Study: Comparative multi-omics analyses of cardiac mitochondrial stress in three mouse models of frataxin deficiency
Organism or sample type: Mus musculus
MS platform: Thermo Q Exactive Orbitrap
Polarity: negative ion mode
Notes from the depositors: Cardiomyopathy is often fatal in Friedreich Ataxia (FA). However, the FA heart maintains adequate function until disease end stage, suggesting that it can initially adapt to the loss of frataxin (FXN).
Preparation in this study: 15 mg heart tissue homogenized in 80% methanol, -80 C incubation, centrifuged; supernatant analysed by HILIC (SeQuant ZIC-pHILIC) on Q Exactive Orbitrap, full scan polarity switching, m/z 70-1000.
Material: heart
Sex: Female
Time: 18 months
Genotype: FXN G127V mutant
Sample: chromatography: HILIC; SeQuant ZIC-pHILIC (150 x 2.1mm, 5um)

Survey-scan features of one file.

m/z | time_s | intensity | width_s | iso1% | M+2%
180.066 | 696 | 2.9e4 | 8 | - | -
364.037 | 696 | 2.7e4 | 7 | - | -
97.029 | 696 | 2.3e4 | 33 | - | -
144.038 | 696 | 2.1e4 | 25 | - | -
302.055 | 697 | 1.3e5 | 12 | - | -
150.019 | 697 | 7.5e4 | 413 | - | -
132.022 | 697 | 6.9e4 | 13 | - | -
788.088 | 697 | 6.4e4 | 13 | - | -
182.009 | 697 | 3.0e4 | 9 | - | -
557.079 | 697 | 2.9e4 | 12 | - | -
325.090 | 697 | 2.8e4 | 15 | - | -
195.041 | 697 | 2.4e4 | 10 | - | -
626.603 | 698 | 4.6e4 | 7 | - | -
314.065 | 698 | 4.5e4 | 16 | - | -
169.087 | 698 | 3.9e4 | 80 | - | -
169.062 | 698 | 3.5e4 | 356 | - | -
169.098 | 698 | 3.1e4 | 16 | - | -
279.083 | 698 | 2.9e4 | 6 | - | -
337.078 | 698 | 2.6e4 | 11 | - | -
294.083 | 700 | 1.3e5 | 7 | - | -
121.999 | 700 | 1.1e5 | 159 | - | -
251.052 | 700 | 7.9e4 | 18 | - | -
152.018 | 700 | 7.4e4 | 61 | - | -
323.047 | 700 | 4.7e4 | 9 | - | -
297.076 | 700 | 4.1e4 | 10 | - | -
456.085 | 700 | 4.0e4 | 9 | - | -
428.026 | 700 | 3.1e4 | 10 | - | -
136.991 | 700 | 1.9e4 | 16 | - | -
267.072 | 701 | 1.4e5 | 13 | - | -
487.100 | 701 | 1.4e5 | 12 | 21 | -
402.125 | 701 | 7.8e4 | 12 | - | -
213.017 | 701 | 6.0e4 | 16 | - | -
523.076 | 701 | 2.8e4 | 6 | - | -
204.030 | 701 | 2.3e4 | 7 | - | -
263.035 | 701 | 2.2e4 | 10 | - | -
138.982 | 701 | 2.2e4 | 11 | - | -
132.037 | 702 | 1.5e5 | 14 | - | -
72.009 | 702 | 4.0e4 | 19 | - | -
450.067 | 702 | 3.8e4 | 6 | - | -
113.061 | 702 | 3.3e4 | 26 | - | -
